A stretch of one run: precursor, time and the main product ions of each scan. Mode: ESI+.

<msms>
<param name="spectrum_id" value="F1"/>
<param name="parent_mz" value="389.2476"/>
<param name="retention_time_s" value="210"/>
<moz>163.1216 175.0300 185.0423 205.0533 246.9963 280.9523 346.0083 357.1241 387.2347 389.2478</moz>
<y>3 3 3 4 3 3 3 3 10 100</y>
</msms>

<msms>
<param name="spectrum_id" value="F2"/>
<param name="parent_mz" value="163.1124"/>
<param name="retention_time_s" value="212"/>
<moz>119.0208 128.0279 128.0539 146.0637 149.0556 151.0621 152.9858 155.0038 155.9920 160.0731</moz>
<y>44 55 85 55 100 47 48 52 45 83</y>
</msms>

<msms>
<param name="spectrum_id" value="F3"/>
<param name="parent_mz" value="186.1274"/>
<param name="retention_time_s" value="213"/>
<moz>75.0280 95.0171 107.0519 121.0676 145.1050 163.1136 175.0828 181.0147 181.1252 181.9484</moz>
<y>26 18 17 12 13 84 12 12 100 11</y>
</msms>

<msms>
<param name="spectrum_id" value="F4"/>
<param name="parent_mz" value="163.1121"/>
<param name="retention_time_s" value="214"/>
<moz>101.9676 102.9696 107.0202 116.0306 137.0569 140.0558 149.0636 151.0652 160.0708 163.1126</moz>
<y>23 14 19 13 100 42 58 42 37 36</y>
</msms>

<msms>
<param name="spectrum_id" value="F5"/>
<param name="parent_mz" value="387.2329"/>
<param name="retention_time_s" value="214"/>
<moz>183.0546 236.9854 274.1120 325.2252 331.2118 337.1110 361.2124 372.9338 385.2167 387.2335</moz>
<y>5 5 5 5 5 5 5 5 15 100</y>
</msms>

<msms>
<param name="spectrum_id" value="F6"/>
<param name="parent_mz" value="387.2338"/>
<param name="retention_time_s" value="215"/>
<moz>126.0957 287.0159 293.0130 329.1205 354.2472 365.8356 369.2886 385.2385 385.2898 387.2343</moz>
<y>4 7 5 4 4 5 6 15 9 100</y>
</msms>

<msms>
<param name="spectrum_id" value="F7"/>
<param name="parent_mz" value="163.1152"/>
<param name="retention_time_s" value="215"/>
<moz>95.0093 114.0255 119.0432 127.0923 140.9868 149.0638 151.0702 153.0638 160.0756 161.0839</moz>
<y>55 64 62 57 67 100 62 52 84 52</y>
</msms>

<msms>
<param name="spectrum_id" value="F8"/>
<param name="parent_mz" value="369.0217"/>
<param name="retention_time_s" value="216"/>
<moz>115.0784 116.0548 133.1122 182.0734 275.1255 321.0919 347.9962 359.2534 360.0044 367.2026</moz>
<y>100 67 73 90 80 71 75 67 65 100</y>
</msms>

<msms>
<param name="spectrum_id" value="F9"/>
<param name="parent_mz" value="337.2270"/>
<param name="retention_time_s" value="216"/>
<moz>156.0179 159.1172 161.0940 173.1281 187.1466 271.0724 272.0131 313.0126 331.2086 335.1744</moz>
<y>66 62 62 64 100 62 74 77 64 70</y>
</msms>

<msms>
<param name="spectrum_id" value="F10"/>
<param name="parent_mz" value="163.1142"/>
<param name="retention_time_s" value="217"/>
<moz>117.0238 119.0458 137.0376 137.0555 140.0540 142.0925 149.0679 151.0659 160.0671 163.1153</moz>
<y>21 21 23 100 21 21 57 23 19 27</y>
</msms>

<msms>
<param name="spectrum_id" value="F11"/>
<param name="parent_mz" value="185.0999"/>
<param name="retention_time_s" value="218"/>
<moz>75.0269 79.0219 93.0371 127.0922 145.1018 152.9801 163.1154 164.1134 181.1243 182.1255</moz>
<y>14 7 16 13 23 8 100 7 61 10</y>
</msms>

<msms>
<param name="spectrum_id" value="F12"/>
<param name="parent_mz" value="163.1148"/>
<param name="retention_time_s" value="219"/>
<moz>109.1041 119.0176 128.0755 137.0576 137.1206 140.0589 141.0601 146.0706 149.0649 149.1018</moz>
<y>16 30 18 69 15 23 15 31 100 18</y>
</msms>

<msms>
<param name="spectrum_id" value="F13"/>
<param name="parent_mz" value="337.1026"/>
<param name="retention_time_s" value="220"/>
<moz>111.0447 157.1059 201.0083 232.9785 236.8821 255.1634 301.1833 307.9832 332.9559 337.1046</moz>
<y>4 5 5 4 4 5 4 6 5 100</y>
</msms>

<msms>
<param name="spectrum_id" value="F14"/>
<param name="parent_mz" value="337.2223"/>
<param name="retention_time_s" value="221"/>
<moz>117.0900 238.8843 258.0016 291.1082 300.9440 313.2071 318.1037 331.2199 335.1663 335.2631</moz>
<y>58 60 58 100 58 65 54 71 75 69</y>
</msms>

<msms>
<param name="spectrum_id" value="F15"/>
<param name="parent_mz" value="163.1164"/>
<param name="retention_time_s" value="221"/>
<moz>123.0547 124.0166 137.0581 139.9753 145.1066 149.0632 151.0638 153.0655 157.9965 160.0635</moz>
<y>31 30 41 26 61 73 100 41 26 27</y>
</msms>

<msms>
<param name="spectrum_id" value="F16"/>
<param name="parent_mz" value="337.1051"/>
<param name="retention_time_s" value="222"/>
<moz>80.0652 89.0597 127.0361 163.0743 214.0884 264.0143 276.0670 278.8490 332.1165 337.1013</moz>
<y>10 8 7 6 6 7 7 7 9 100</y>
</msms>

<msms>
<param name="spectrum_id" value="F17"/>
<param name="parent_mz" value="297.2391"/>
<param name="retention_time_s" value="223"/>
<moz>128.9858 136.0578 155.0756 176.0319 209.0879 226.9928 232.7898 276.0881 287.0579 297.2388</moz>
<y>8 7 7 8 7 7 7 8 10 100</y>
</msms>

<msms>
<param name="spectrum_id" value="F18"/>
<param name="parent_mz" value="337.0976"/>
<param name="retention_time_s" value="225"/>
<moz>178.9336 180.9941 216.9749 295.0133 296.1526 299.9899 309.0704 331.2127 335.1511 335.2054</moz>
<y>60 60 71 62 63 83 77 100 83 63</y>
</msms>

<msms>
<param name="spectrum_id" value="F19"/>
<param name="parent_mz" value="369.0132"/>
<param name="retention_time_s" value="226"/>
<moz>110.0382 229.9252 246.9199 335.1960 338.1288 349.0045 350.0106 358.0036 367.0984 367.1668</moz>
<y>55 68 54 60 52 91 75 100 54 69</y>
</msms>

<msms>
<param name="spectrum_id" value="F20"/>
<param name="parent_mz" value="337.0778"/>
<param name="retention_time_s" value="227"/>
<moz>84.0822 208.9478 233.0720 247.9269 286.9795 298.2256 303.0083 319.2777 327.7520 333.0467</moz>
<y>55 59 77 77 55 61 57 57 100 57</y>
</msms>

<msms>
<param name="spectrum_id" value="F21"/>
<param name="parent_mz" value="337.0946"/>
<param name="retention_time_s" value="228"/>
<moz>83.0867 148.9716 152.9714 222.1039 252.1519 272.0524 277.0042 280.9908 295.1701 331.2054</moz>
<y>67 58 88 70 75 67 60 70 75 100</y>
</msms>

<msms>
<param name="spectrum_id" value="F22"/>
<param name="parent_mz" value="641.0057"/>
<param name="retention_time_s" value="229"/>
<moz>118.9984 121.0846 233.0575 292.9079 371.2017 437.9938 478.8281 517.9926 540.9654 551.2116</moz>
<y>70 74 68 60 60 100 68 66 62 64</y>
</msms>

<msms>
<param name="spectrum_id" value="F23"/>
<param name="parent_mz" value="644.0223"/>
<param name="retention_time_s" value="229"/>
<moz>173.1255 195.0811 293.1519 403.7931 419.8574 602.0120 624.1212 626.7520 641.0100 644.0128</moz>
<y>4 4 4 5 4 8 4 4 19 100</y>
</msms>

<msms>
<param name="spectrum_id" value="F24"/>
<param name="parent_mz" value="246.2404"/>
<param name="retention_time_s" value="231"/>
<moz>130.9987 181.0019 194.9908 202.2116 204.0025 219.0161 228.2237 235.0072 243.0478 246.2375</moz>
<y>6 6 5 5 5 20 5 6 6 100</y>
</msms>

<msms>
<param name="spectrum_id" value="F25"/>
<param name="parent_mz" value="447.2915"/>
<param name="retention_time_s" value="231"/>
<moz>102.0924 250.9438 266.9835 294.9821 301.1469 363.1300 405.1914 411.1558 445.2898 447.2916</moz>
<y>8 9 8 8 12 9 8 9 14 100</y>
</msms>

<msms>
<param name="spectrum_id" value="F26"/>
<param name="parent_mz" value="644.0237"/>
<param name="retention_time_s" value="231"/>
<moz>112.9987 163.0690 193.0271 274.0880 461.1906 491.2015 533.9946 602.0141 602.9606 641.0045</moz>
<y>33 28 33 29 31 28 36 38 28 100</y>
</msms>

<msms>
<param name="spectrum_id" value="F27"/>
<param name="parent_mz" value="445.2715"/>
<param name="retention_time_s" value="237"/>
<moz>126.0277 133.0287 172.0689 181.0348 205.9632 280.9392 361.4080 380.9802 436.1359 445.2737</moz>
<y>8 7 7 6 8 6 6 7 8 100</y>
</msms>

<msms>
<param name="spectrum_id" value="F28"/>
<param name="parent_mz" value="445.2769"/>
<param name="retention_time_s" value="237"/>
<moz>191.0211 210.8964 223.0523 225.9973 230.9849 310.2344 399.6850 403.1498 415.7505 445.2755</moz>
<y>4 4 5 5 4 4 4 5 5 100</y>
</msms>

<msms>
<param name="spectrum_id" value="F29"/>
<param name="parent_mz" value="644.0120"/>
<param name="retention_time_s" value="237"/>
<moz>234.9593 302.9251 498.9331 516.9506 522.0076 539.4921 598.0309 602.0284 641.0142 644.0095</moz>
<y>7 7 8 7 7 8 10 11 8 100</y>
</msms>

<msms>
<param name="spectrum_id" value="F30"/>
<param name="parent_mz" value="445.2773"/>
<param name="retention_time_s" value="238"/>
<moz>127.0729 229.9371 273.0063 276.9208 347.1669 352.2165 381.6504 399.0433 410.0032 445.2742</moz>
<y>3 3 4 3 4 3 3 3 3 100</y>
</msms>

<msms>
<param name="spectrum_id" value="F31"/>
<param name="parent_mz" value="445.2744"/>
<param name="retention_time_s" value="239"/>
<moz>100.1108 197.0085 291.1144 345.0332 360.2337 381.9427 386.0863 411.0091 421.1623 445.2765</moz>
<y>4 4 3 3 3 3 3 5 3 100</y>
</msms>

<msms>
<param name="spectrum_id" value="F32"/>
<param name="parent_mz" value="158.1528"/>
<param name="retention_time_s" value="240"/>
<moz>90.9843 97.0660 102.0928 106.9931 120.0983 125.0031 133.9752 146.9620 153.9555 158.1525</moz>
<y>3 3 10 2 2 5 2 2 2 100</y>
</msms>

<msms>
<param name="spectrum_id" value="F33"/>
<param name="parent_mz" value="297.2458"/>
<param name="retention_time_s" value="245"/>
<moz>125.1309 197.0088 220.9755 231.0042 237.1369 248.9986 251.9281 275.2574 279.1526 293.0883</moz>
<y>72 49 64 59 61 59 100 49 54 61</y>
</msms>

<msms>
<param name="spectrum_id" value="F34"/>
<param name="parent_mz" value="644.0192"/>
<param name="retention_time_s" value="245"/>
<moz>265.0079 317.0574 572.0520 602.0059 604.5500 640.9979 641.5107 642.0109 642.0487 644.0129</moz>
<y>11 10 14 16 12 23 15 11 16 100</y>
</msms>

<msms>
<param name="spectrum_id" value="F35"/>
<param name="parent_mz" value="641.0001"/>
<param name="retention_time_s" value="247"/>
<moz>159.0358 170.0256 237.0529 269.1128 397.9087 476.4806 493.8411 494.0397 597.9944 640.9990</moz>
<y>28 38 28 28 38 35 29 32 32 100</y>
</msms>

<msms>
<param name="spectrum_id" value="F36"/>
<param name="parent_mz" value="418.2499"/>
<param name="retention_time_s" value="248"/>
<moz>196.0117 208.1499 210.9916 244.0125 249.0962 295.0904 297.9767 298.0761 371.2320 400.0686</moz>
<y>48 54 45 49 45 57 46 45 100 54</y>
</msms>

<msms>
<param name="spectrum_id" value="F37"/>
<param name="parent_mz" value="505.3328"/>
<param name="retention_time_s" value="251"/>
<moz>200.9361 273.0740 277.1505 327.9420 452.5035 472.2719 472.9096 474.2233 503.3233 505.3326</moz>
<y>5 5 5 5 5 5 5 5 12 100</y>
</msms>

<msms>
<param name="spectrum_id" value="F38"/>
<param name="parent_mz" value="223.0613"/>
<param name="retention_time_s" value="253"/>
<moz>84.9658 93.0231 177.9813 198.9696 199.9819 200.1047 201.0565 209.0130 219.1843 223.0593</moz>
<y>41 40 48 42 26 36 34 51 30 100</y>
</msms>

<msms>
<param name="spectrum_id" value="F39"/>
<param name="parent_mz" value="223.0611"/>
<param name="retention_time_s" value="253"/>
<moz>79.0597 90.9501 159.9687 186.9673 190.9934 203.0521 207.0320 209.0130 218.0011 223.0642</moz>
<y>27 29 22 32 24 48 23 100 21 89</y>
</msms>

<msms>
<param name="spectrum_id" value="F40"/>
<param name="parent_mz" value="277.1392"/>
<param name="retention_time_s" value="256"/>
<moz>116.0560 136.0150 149.0215 191.0091 234.0145 248.9737 259.1389 261.2375 265.1220 277.1400</moz>
<y>6 10 45 7 8 10 9 8 12 100</y>
</msms>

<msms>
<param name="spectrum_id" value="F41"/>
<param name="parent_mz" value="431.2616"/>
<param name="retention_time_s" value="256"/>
<moz>136.0064 179.1441 247.1325 372.0347 387.0193 395.0345 396.4791 407.0440 425.5002 431.2592</moz>
<y>8 10 9 10 9 8 10 10 9 100</y>
</msms>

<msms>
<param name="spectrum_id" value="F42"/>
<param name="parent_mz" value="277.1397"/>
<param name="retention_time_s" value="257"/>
<moz>113.1330 131.0008 149.0224 190.0299 205.0836 217.0728 228.0121 265.0341 272.9804 277.1380</moz>
<y>6 6 9 5 6 6 6 6 7 100</y>
</msms>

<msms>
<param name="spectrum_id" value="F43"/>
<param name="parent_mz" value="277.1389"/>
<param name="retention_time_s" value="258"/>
<moz>149.0198 150.0035 165.0323 165.1053 182.0421 205.0852 211.9865 219.2113 264.0271 277.1366</moz>
<y>6 7 8 6 7 5 6 6 6 100</y>
</msms>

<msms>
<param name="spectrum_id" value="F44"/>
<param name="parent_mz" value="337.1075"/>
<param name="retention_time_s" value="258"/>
<moz>123.0455 161.1302 163.1421 167.0653 169.0387 277.1237 294.9397 299.1977 316.0312 335.2202</moz>
<y>97 72 74 82 82 82 85 79 74 100</y>
</msms>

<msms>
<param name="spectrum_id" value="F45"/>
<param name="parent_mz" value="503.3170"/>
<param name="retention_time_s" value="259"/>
<moz>217.0045 232.8864 325.2298 434.1839 440.6553 456.0325 477.0703 480.7450 492.1149 503.3149</moz>
<y>4 4 4 4 5 5 8 4 5 100</y>
</msms>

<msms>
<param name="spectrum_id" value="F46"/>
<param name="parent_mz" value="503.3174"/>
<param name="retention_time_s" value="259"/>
<moz>239.1185 240.9870 269.9418 386.0530 393.0588 434.4377 459.0351 461.1319 463.0808 503.3190</moz>
<y>3 3 3 2 3 3 3 4 2 100</y>
</msms>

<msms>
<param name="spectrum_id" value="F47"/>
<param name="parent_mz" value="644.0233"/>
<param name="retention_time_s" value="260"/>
<moz>177.0526 204.9629 317.1491 531.0038 544.6557 595.0284 600.0068 603.0437 610.6377 622.0308</moz>
<y>68 72 85 74 77 70 85 72 70 100</y>
</msms>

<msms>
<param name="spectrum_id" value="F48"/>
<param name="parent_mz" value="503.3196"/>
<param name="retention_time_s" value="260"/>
<moz>155.9669 162.0067 233.0054 397.0131 408.3333 409.3064 469.1490 478.5044 488.6975 503.3181</moz>
<y>3 3 3 3 3 3 3 3 3 100</y>
</msms>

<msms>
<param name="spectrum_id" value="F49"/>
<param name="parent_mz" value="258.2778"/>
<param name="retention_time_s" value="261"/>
<moz>93.0695 97.1034 209.0626 216.0231 218.0504 222.1152 240.2679 241.2686 246.0379 258.2762</moz>
<y>11 18 12 12 13 10 100 44 10 91</y>
</msms>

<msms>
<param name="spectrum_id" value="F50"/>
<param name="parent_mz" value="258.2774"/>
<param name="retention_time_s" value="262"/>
<moz>149.0249 149.0537 211.1678 214.0518 231.0390 240.2663 241.2701 251.0060 252.9519 258.2763</moz>
<y>8 7 7 7 10 100 13 7 10 90</y>
</msms>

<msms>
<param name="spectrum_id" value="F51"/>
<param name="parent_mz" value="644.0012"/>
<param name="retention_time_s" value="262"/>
<moz>151.0980 207.0043 317.0614 430.0608 558.4860 602.0096 625.0648 641.0161 641.5107 642.2982</moz>
<y>56 52 100 55 63 82 76 89 52 58</y>
</msms>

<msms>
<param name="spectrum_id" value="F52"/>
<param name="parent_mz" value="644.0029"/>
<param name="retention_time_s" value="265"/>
<moz>141.9809 317.0592 328.0132 328.9884 343.1082 419.0340 526.3223 550.9802 600.0080 641.0031</moz>
<y>36 65 37 40 36 41 38 47 40 100</y>
</msms>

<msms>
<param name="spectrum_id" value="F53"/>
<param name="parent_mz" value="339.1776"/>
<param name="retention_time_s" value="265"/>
<moz>109.1014 113.0449 235.8990 301.1106 315.0357 332.2168 337.1063 337.2239 337.2505 339.1772</moz>
<y>9 10 11 10 13 11 100 14 17 34</y>
</msms>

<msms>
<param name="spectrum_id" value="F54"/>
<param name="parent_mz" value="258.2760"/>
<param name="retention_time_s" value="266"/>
<moz>83.0875 111.1155 134.9835 135.0780 170.9932 235.0024 240.2209 240.2674 242.2745 258.2761</moz>
<y>16 15 10 9 10 10 21 100 15 63</y>
</msms>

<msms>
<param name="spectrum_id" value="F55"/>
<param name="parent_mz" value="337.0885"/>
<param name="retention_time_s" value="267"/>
<moz>99.9851 127.0335 138.9895 173.0148 175.0767 258.0007 285.9368 305.2287 327.1871 335.2113</moz>
<y>45 88 48 63 44 56 53 41 55 100</y>
</msms>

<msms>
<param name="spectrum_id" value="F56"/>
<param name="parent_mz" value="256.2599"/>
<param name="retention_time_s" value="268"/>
<moz>85.0298 97.1035 113.1000 162.1064 167.1125 185.1073 193.0048 240.2660 254.2486 256.2631</moz>
<y>9 7 11 11 8 11 8 49 15 100</y>
</msms>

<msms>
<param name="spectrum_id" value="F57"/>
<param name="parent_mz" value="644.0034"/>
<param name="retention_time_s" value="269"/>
<moz>109.0269 248.0112 261.0995 281.0288 321.0127 513.6689 595.9976 598.0168 621.0749 641.0005</moz>
<y>79 71 79 79 93 76 90 71 83 100</y>
</msms>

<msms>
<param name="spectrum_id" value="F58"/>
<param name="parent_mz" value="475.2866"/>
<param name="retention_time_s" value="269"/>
<moz>181.0092 193.1573 287.1008 353.9670 365.0469 411.5062 421.1401 432.1696 449.0445 475.2879</moz>
<y>8 9 10 8 10 8 8 10 8 100</y>
</msms>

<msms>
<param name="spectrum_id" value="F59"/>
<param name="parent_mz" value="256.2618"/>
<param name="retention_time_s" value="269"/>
<moz>83.0878 95.0450 99.0813 109.1001 137.1313 214.9060 222.0474 240.2441 240.2695 256.2587</moz>
<y>9 9 7 11 8 7 9 14 11 100</y>
</msms>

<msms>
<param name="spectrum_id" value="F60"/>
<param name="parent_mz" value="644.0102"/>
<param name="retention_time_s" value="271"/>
<moz>136.0073 207.0021 225.0216 243.0210 263.0810 319.0079 452.7969 603.0249 641.0182 644.0071</moz>
<y>11 9 16 10 16 11 9 10 15 100</y>
</msms>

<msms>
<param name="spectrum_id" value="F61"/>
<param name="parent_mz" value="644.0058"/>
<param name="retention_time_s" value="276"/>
<moz>313.2731 317.0649 358.1726 434.2261 541.3775 577.0110 582.5068 598.9890 640.8460 644.0128</moz>
<y>10 11 10 9 8 10 11 11 9 100</y>
</msms>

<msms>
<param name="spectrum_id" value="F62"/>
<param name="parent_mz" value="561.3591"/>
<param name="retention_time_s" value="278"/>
<moz>200.1199 202.1168 277.1414 357.0166 381.8916 389.0869 448.9813 472.2532 502.1906 561.3566</moz>
<y>4 4 4 7 5 4 5 5 4 100</y>
</msms>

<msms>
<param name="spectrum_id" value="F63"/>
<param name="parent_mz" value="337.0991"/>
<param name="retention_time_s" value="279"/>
<moz>158.9951 173.1304 198.0862 199.1140 247.1136 294.2894 297.9906 302.2281 334.0458 335.2210</moz>
<y>59 80 100 72 62 82 67 80 69 64</y>
</msms>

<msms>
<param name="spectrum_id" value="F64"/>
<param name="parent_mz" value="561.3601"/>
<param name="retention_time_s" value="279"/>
<moz>91.0381 117.0843 117.9983 300.9880 316.0804 329.1945 421.0168 484.0373 535.0445 561.3608</moz>
<y>2 2 2 2 2 3 3 4 2 100</y>
</msms>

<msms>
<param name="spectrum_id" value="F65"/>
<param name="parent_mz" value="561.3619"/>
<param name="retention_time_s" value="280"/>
<moz>171.0304 175.0663 313.0579 319.1285 420.0408 488.5263 545.4570 546.3647 558.0159 561.3608</moz>
<y>2 2 2 2 2 2 2 2 2 100</y>
</msms>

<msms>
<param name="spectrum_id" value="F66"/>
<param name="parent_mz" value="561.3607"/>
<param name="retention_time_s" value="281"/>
<moz>197.0920 395.9258 429.2933 431.0649 479.2357 484.7227 529.0513 529.6644 542.5181 561.3610</moz>
<y>4 3 3 4 4 3 3 3 3 100</y>
</msms>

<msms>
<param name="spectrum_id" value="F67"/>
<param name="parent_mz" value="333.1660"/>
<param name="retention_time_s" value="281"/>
<moz>133.9668 174.1161 220.0541 243.0828 260.0865 271.0697 278.0400 296.7176 331.1107 333.1660</moz>
<y>11 12 11 15 12 12 11 18 16 100</y>
</msms>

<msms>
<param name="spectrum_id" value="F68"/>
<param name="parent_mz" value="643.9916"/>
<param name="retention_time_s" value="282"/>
<moz>207.0060 281.0479 317.0595 401.0412 534.5233 569.8677 600.6204 619.0291 630.6797 641.5230</moz>
<y>72 38 100 41 47 43 40 39 37 38</y>
</msms>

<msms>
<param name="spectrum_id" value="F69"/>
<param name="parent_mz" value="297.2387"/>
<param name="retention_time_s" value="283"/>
<moz>201.0799 209.1226 223.0846 224.0820 252.0434 252.0889 261.2239 271.2109 291.9759 297.2374</moz>
<y>9 10 10 10 9 10 9 8 10 100</y>
</msms>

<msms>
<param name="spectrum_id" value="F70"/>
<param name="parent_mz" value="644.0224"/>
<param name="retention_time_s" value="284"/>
<moz>187.1077 288.1324 317.0619 349.0121 498.9199 574.2488 598.4860 602.0299 629.3253 641.0121</moz>
<y>18 17 74 25 18 22 22 24 34 100</y>
</msms>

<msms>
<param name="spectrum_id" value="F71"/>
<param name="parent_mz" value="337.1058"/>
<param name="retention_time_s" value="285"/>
<moz>89.0597 111.0436 138.8321 171.0307 181.0494 188.0952 265.1250 315.0613 329.1942 331.2256</moz>
<y>76 84 79 74 74 97 74 74 71 100</y>
</msms>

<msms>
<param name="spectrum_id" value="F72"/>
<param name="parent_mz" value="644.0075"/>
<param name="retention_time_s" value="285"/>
<moz>225.0045 243.0296 311.1121 313.1729 317.0231 317.0603 591.4942 602.0217 641.0225 644.0081</moz>
<y>7 6 6 8 7 15 6 7 8 100</y>
</msms>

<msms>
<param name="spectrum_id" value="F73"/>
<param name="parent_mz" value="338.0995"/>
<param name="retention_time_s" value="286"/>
<moz>84.9669 87.0444 95.0854 201.0098 206.0482 247.0822 271.1216 319.2803 329.7032 333.1688</moz>
<y>85 57 54 48 50 70 57 54 80 100</y>
</msms>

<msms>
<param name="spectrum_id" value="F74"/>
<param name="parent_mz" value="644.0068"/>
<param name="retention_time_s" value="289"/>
<moz>207.0030 281.0413 310.0460 313.2707 317.0594 401.0717 497.0502 584.4395 602.0318 644.0129</moz>
<y>26 8 10 9 20 8 8 8 9 100</y>
</msms>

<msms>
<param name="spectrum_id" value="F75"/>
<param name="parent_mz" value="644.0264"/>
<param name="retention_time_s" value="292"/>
<moz>109.0261 189.1200 284.9946 313.2693 317.0628 345.2145 371.2250 527.9526 601.4609 641.0081</moz>
<y>31 28 32 21 100 23 21 21 31 30</y>
</msms>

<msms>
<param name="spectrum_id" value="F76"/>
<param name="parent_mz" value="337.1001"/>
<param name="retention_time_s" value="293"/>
<moz>79.0518 123.0406 157.1600 275.9893 278.1042 291.1303 312.0352 331.1497 331.2156 337.1011</moz>
<y>5 6 5 4 5 6 6 5 7 100</y>
</msms>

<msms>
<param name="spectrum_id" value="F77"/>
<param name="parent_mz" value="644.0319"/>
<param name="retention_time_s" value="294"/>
<moz>171.0083 207.0063 286.9859 317.0621 319.1290 378.7160 446.5135 514.2516 588.5300 602.0192</moz>
<y>23 35 16 100 18 16 22 23 16 24</y>
</msms>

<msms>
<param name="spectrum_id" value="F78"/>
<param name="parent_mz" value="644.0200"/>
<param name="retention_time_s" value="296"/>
<moz>86.0964 228.2261 317.0638 350.0322 473.0115 481.4688 565.9912 602.0220 609.2004 644.0135</moz>
<y>8 8 23 9 10 8 9 14 8 100</y>
</msms>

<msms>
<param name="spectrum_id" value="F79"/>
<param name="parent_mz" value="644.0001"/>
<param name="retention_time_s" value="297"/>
<moz>131.0366 155.0137 171.0175 173.0179 281.0414 317.0651 334.9303 397.2468 534.1885 553.9917</moz>
<y>32 44 30 76 35 100 28 35 29 33</y>
</msms>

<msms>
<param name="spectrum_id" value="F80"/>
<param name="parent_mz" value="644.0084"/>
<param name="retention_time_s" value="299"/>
<moz>207.0030 269.0510 281.0409 317.0643 369.8861 561.0571 599.9501 600.9713 601.6791 644.0107</moz>
<y>18 9 21 47 9 10 9 9 9 100</y>
</msms>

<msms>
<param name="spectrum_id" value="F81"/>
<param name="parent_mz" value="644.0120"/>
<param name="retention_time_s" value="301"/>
<moz>173.0200 207.0061 255.1415 278.9939 317.0613 419.0116 610.0576 622.0178 629.3192 644.0060</moz>
<y>9 8 8 9 31 10 9 9 13 100</y>
</msms>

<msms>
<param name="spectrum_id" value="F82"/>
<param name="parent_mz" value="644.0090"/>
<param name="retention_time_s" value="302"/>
<moz>98.9844 243.0227 281.0389 313.2755 317.0599 602.0275 602.9927 620.0266 641.5143 644.0073</moz>
<y>12 11 8 11 43 9 7 9 9 100</y>
</msms>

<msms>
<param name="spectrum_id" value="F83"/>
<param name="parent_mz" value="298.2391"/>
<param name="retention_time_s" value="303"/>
<moz>165.1698 186.9842 209.1962 238.1116 250.9477 256.9980 275.1530 279.2179 281.1508 298.2430</moz>
<y>66 58 64 47 58 46 85 100 47 80</y>
</msms>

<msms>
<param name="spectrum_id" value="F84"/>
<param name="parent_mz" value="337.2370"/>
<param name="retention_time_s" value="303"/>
<moz>108.0876 139.0731 175.1493 181.0804 193.0830 235.9944 277.1750 279.0192 329.6843 335.1916</moz>
<y>71 76 73 68 61 61 100 66 76 88</y>
</msms>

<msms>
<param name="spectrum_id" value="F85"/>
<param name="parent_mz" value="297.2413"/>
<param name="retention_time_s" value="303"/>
<moz>95.0562 127.0789 178.1182 250.9285 271.1415 273.9532 279.2259 280.2320 293.1682 297.2385</moz>
<y>8 7 8 10 9 9 40 8 8 100</y>
</msms>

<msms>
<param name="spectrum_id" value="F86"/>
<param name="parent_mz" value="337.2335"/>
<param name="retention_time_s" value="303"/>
<moz>89.0617 117.0108 172.0204 202.0141 247.0487 249.1944 306.6755 331.2130 335.2053 337.2320</moz>
<y>12 10 9 11 9 11 20 12 12 100</y>
</msms>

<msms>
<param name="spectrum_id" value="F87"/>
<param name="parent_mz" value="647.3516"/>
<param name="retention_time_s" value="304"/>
<moz>98.9844 109.0302 173.0203 207.0054 243.0250 281.0360 317.0614 629.3342 630.3333 644.0099</moz>
<y>13 12 13 14 12 14 100 19 14 25</y>
</msms>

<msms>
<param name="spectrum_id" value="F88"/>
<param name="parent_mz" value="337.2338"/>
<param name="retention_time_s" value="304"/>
<moz>159.1175 161.0155 181.0810 199.9609 243.0477 301.2289 324.9927 326.0304 335.2138 337.2319</moz>
<y>8 8 8 8 10 8 9 9 20 100</y>
</msms>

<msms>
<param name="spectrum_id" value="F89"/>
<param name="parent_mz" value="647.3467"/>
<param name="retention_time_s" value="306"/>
<moz>95.0846 173.0217 225.0268 243.0191 281.0376 317.0599 337.0958 430.0275 591.4195 644.0109</moz>
<y>12 14 14 16 43 100 15 12 14 21</y>
</msms>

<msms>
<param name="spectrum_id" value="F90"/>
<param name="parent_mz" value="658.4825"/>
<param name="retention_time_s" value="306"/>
<moz>99.0808 117.0916 119.0343 175.0737 175.1327 176.1372 233.1764 291.2200 349.2561 473.1831</moz>
<y>12 100 5 7 38 13 25 18 10 8</y>
</msms>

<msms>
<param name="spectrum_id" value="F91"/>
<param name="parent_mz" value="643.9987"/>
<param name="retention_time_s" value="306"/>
<moz>75.0996 154.9364 207.0040 225.0110 289.0699 317.0601 375.8468 539.0446 577.1522 641.0091</moz>
<y>19 11 34 15 11 100 12 15 12 17</y>
</msms>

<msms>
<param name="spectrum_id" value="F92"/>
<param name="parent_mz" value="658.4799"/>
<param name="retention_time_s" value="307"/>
<moz>115.0756 117.0908 118.0924 157.1254 175.1318 176.1372 233.1706 234.1783 291.2163 465.3321</moz>
<y>11 100 16 8 69 7 32 13 22 8</y>
</msms>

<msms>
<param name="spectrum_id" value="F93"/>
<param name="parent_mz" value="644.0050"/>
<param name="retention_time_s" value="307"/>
<moz>173.0225 207.0029 243.0237 281.0435 317.0639 318.0623 602.0186 602.1019 640.9928 644.0118</moz>
<y>13 13 36 16 52 16 10 10 11 100</y>
</msms>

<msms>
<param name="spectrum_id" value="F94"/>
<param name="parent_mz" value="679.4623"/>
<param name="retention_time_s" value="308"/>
<moz>505.2105 679.4619</moz>
<y>1 100</y>
</msms>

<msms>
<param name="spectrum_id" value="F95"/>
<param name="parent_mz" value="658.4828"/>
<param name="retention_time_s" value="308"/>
<moz>115.0743 117.0913 175.1315 176.1356 233.1700 251.1842 291.1140 291.2141 349.2541 407.2924</moz>
<y>13 100 80 7 20 7 5 23 11 8</y>
</msms>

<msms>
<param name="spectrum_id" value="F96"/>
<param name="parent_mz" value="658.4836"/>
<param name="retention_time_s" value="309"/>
<moz>115.0736 117.0913 135.0771 175.1311 176.1349 233.1728 291.2150 350.2511 407.2933 658.4920</moz>
<y>19 100 6 59 8 43 14 7 7 8</y>
</msms>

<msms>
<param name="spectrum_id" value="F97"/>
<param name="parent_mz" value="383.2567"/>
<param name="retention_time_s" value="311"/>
<moz>161.0879 179.0684 191.1803 217.0201 331.2137 339.1193 352.0021 359.2173 381.2421 383.2560</moz>
<y>9 9 10 9 11 11 9 10 40 100</y>
</msms>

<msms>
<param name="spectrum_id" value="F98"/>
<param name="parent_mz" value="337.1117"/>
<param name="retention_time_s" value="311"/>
<moz>85.0669 125.0222 168.9461 202.8564 206.9683 215.0554 223.1507 236.8980 316.2824 323.8252</moz>
<y>63 76 63 74 63 82 97 87 79 100</y>
</msms>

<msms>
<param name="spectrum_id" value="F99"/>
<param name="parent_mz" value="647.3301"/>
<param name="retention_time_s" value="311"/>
<moz>173.0169 207.0048 225.0115 243.0295 281.0425 317.0597 318.0638 629.3491 644.0092 645.0355</moz>
<y>13 30 11 15 16 100 16 13 37 13</y>
</msms>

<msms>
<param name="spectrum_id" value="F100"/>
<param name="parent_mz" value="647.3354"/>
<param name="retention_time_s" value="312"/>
<moz>98.9851 171.0021 173.0179 207.0033 225.0157 281.0396 316.9991 317.0622 629.3138 644.0145</moz>
<y>11 10 11 11 10 31 10 100 18 31</y>
</msms>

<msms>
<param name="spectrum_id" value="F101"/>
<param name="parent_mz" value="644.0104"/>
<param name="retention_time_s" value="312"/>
<moz>173.0226 183.0061 207.0048 243.0311 281.0393 313.2788 317.0622 318.0526 641.0051 644.0128</moz>
<y>8 8 20 5 11 5 72 6 9 100</y>
</msms>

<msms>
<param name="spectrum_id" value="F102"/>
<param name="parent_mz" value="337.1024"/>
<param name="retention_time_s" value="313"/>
<moz>140.9932 241.0354 248.9994 294.0270 303.2455 330.8920 331.2364 334.4041 335.2190 337.1047</moz>
<y>3 3 4 3 3 3 3 3 7 100</y>
</msms>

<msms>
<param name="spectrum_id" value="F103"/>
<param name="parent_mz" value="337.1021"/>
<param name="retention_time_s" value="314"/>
<moz>180.1900 183.8774 225.1755 231.0323 249.1914 270.9990 303.1009 307.2036 335.2095 337.1022</moz>
<y>3 3 3 3 3 3 4 3 5 100</y>
</msms>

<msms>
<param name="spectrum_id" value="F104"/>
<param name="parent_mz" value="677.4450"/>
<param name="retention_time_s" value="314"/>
<moz>185.9914 195.0023 282.0198 286.0420 325.0517 544.1899 615.9448 644.0377 674.5114 677.4487</moz>
<y>6 7 6 6 11 6 6 7 7 100</y>
</msms>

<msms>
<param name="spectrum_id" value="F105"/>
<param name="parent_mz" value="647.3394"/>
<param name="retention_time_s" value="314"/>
<moz>98.9868 173.0193 207.0047 243.0223 281.0395 317.0633 318.0624 337.1024 629.3394 644.0117</moz>
<y>13 26 35 19 42 100 18 11 24 19</y>
</msms>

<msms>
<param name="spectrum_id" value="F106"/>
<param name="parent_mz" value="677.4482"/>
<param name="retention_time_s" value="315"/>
<moz>149.0217 225.0064 302.9040 328.8583 424.4163 614.5071 615.4932 648.7163 675.4026 677.4440</moz>
<y>3 3 3 3 4 4 3 4 4 100</y>
</msms>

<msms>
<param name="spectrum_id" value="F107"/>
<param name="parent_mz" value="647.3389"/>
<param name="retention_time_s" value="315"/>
<moz>171.0043 173.0187 207.0021 243.0257 281.0410 317.0618 318.0630 629.3528 644.0072 645.0157</moz>
<y>12 25 33 13 32 100 11 11 14 14</y>
</msms>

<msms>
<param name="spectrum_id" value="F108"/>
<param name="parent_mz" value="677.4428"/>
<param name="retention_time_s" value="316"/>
<moz>99.9869 286.0083 309.1884 317.0586 366.1851 635.0099 643.8975 646.1921 674.2865 677.4456</moz>
<y>3 2 3 2 2 2 2 3 3 100</y>
</msms>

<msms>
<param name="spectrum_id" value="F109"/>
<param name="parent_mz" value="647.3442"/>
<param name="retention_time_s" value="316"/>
<moz>98.9863 127.0392 207.0039 225.0195 243.0287 281.0446 313.2698 317.0592 318.0537 644.0151</moz>
<y>18 19 34 17 14 17 14 100 13 46</y>
</msms>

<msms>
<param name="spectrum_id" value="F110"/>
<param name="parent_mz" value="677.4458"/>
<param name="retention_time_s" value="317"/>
<moz>182.9403 281.9764 313.2857 317.9559 351.2028 430.1826 487.1707 632.0157 675.3391 677.4514</moz>
<y>3 3 3 3 3 4 3 3 3 100</y>
</msms>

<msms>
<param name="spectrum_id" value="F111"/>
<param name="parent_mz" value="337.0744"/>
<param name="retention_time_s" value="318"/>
<moz>80.0295 118.0505 176.9961 200.9986 275.2326 316.0500 319.1841 319.2277 335.1773 335.2196</moz>
<y>50 50 47 47 72 53 50 67 69 100</y>
</msms>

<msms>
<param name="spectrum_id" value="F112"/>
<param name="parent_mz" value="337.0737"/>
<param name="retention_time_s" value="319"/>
<moz>84.9617 123.0410 133.0997 151.1460 314.2089 325.0402 326.1128 331.2150 332.2259 335.2121</moz>
<y>73 60 60 58 56 92 100 100 100 81</y>
</msms>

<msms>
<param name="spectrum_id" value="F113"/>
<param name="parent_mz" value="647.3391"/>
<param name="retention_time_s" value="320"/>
<moz>98.9870 109.0287 173.0225 183.0052 243.0230 313.2746 317.0615 629.3381 644.0126 645.0189</moz>
<y>11 10 8 9 8 8 100 16 19 10</y>
</msms>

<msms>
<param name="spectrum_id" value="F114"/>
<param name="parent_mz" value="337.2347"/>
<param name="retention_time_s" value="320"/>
<moz>165.1214 197.0264 242.9860 263.1597 287.0463 320.1931 321.2728 335.2151 335.2634 337.2327</moz>
<y>15 18 25 12 14 13 16 24 15 100</y>
</msms>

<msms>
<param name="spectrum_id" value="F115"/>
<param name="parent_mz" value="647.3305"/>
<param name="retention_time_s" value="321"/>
<moz>98.9845 127.0399 173.0214 206.9995 243.0226 281.0421 313.2739 317.0609 629.3308 644.0070</moz>
<y>12 10 19 22 12 28 19 100 12 22</y>
</msms>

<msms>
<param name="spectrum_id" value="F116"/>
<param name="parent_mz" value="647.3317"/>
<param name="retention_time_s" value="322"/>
<moz>98.9869 109.0302 173.0206 207.0027 225.0100 281.0480 317.0607 318.0645 644.0179 645.0206</moz>
<y>12 15 13 21 11 22 100 27 20 13</y>
</msms>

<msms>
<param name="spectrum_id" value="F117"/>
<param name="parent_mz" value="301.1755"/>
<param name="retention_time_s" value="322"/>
<moz>181.9893 236.2025 242.1092 255.9862 281.2427 282.2863 284.2907 297.1021 299.1634 301.1745</moz>
<y>47 51 41 43 54 61 91 45 37 100</y>
</msms>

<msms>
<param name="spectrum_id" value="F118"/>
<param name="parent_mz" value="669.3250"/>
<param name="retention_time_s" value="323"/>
<moz>265.0103 339.0374 339.0637 357.0568 443.0378 482.2387 515.3168 557.0339 622.0271 669.3209</moz>
<y>9 7 9 11 9 8 16 9 9 100</y>
</msms>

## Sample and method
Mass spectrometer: impact
Run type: blank
Method: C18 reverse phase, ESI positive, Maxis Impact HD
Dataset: Malawi Legume Study
Keywords: Stool, metabolomics
